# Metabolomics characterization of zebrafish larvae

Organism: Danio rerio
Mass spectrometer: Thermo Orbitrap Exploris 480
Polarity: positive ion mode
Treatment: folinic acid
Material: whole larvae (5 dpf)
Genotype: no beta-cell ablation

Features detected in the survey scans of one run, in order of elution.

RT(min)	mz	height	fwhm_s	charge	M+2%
6.21	298.186	1.6e5	4	-	-
6.21	286.140	1.5e5	4	-	-
6.21	239.070	1.5e5	3	-	-
6.21	252.038	1.2e5	5	-	-
6.21	346.132	1.2e5	9	-	-
6.21	355.208	1.1e5	4	-	-
6.21	240.144	1.1e5	3	-	-
6.21	243.198	1.0e5	6	-	-
6.21	238.049	1.0e5	4	-	-
6.21	330.166	9.4e4	3	-	-
6.21	146.081	7.1e4	4	-	-
6.21	385.207	6.5e4	3	-	-
6.22	405.177	5.8e5	4	-	-
6.22	330.060	3.9e5	5	1	-
6.22	344.075	3.1e5	4	-	-
6.22	392.128	2.9e5	4	1	-
6.22	172.072	2.7e5	10	-	-
6.22	154.043	2.6e5	5	-	-
6.22	330.130	2.3e5	5	-	-
6.22	176.092	1.4e5	4	-	-
6.22	254.160	1.2e5	4	-	-
6.22	346.088	1.1e5	4	-	-
6.22	258.054	1.1e5	5	-	-
6.22	328.132	1.0e5	4	-	-
6.22	258.169	1.0e5	12	-	-
6.22	278.106	9.6e4	7	-	-
6.22	87.027	9.0e4	3	-	-
6.22	416.152	8.8e4	7	-	-
6.22	644.401	8.1e4	6	-	-
6.22	233.113	7.3e4	4	-	-
6.22	235.118	7.1e4	4	-	-
6.22	279.144	6.6e4	3	-	-
6.23	262.038	5.8e5	4	-	-
6.23	159.058	5.7e5	4	-	-
6.23	156.077	5.1e5	5	-	-
6.23	139.050	4.9e5	5	-	-
6.23	379.159	4.5e5	4	1	-
6.23	216.044	4.0e5	4	-	-
6.23	457.146	2.8e5	5	-	-
6.23	187.057	2.7e5	5	-	-
6.23	182.102	2.6e5	4	-	-
6.23	704.274	2.3e5	3	-	-
6.23	399.260	2.0e5	5	-	-
6.23	408.122	2.0e5	14	-	-
6.23	489.231	1.6e5	4	-	-
6.23	301.096	1.5e5	4	-	-
6.23	302.117	1.3e5	4	-	-
6.23	203.103	1.2e5	5	-	-
6.23	304.300	1.2e5	6	-	-
6.23	182.067	1.1e5	10	-	-
6.23	165.076	1.1e5	4	-	-
6.23	292.049	1.1e5	3	-	-
6.23	398.190	1.1e5	14	-	-
6.23	329.128	1.1e5	5	-	-
6.23	289.139	1.1e5	5	-	-
6.23	370.087	1.0e5	3	-	-
6.23	333.123	9.8e4	3	-	-
6.23	312.119	9.7e4	5	-	-
6.23	542.355	9.5e4	3	-	-
6.23	72.026	9.4e4	3	-	-
6.23	362.207	9.0e4	6	-	-
6.23	153.041	8.9e4	3	-	-
6.23	169.061	8.6e4	4	-	-
6.23	393.175	8.0e4	3	-	-
6.23	86.060	7.8e4	6	-	-
6.24	302.208	6.7e5	5	1	-
6.24	402.358	5.4e5	5	1	-
6.24	399.338	4.1e5	4	1	-
6.24	281.161	1.8e5	4	-	-
6.24	284.331	1.6e5	4	-	-
6.24	416.251	1.6e5	4	-	-
6.24	330.337	1.5e5	7	1	-
6.24	312.155	1.4e5	5	-	-
6.24	443.286	1.3e5	5	-	-
6.24	310.083	1.2e5	3	-	-
6.24	212.067	1.1e5	5	-	-
6.24	374.203	9.0e4	4	-	-
6.24	158.067	7.6e4	6	-	-
6.25	342.239	4.9e5	5	1	-
6.25	192.069	3.5e5	5	-	-
6.25	240.150	2.4e5	3	-	-
6.25	267.134	2.0e5	4	-	-
6.25	508.277	1.3e5	5	-	-
6.25	326.182	1.2e5	4	-	-
6.25	316.223	1.2e5	5	-	-
6.25	196.064	1.2e5	3	-	-
6.25	428.374	9.4e4	3	-	-
6.25	200.092	8.7e4	4	-	-
6.25	209.201	7.5e4	3	-	-
6.25	261.145	7.0e4	7	-	-
6.25	372.135	6.4e4	5	-	-
6.25	318.242	6.4e4	3	-	-
6.27	249.127	5.9e5	4	-	-
6.27	223.108	4.5e5	3	-	-
6.27	319.246	2.9e5	4	-	-
6.27	304.227	2.5e5	5	-	-
6.27	252.073	2.4e5	5	-	-
6.27	299.105	2.3e5	4	-	-
6.27	227.102	2.0e5	5	-	-
6.27	219.097	1.8e5	5	-	-
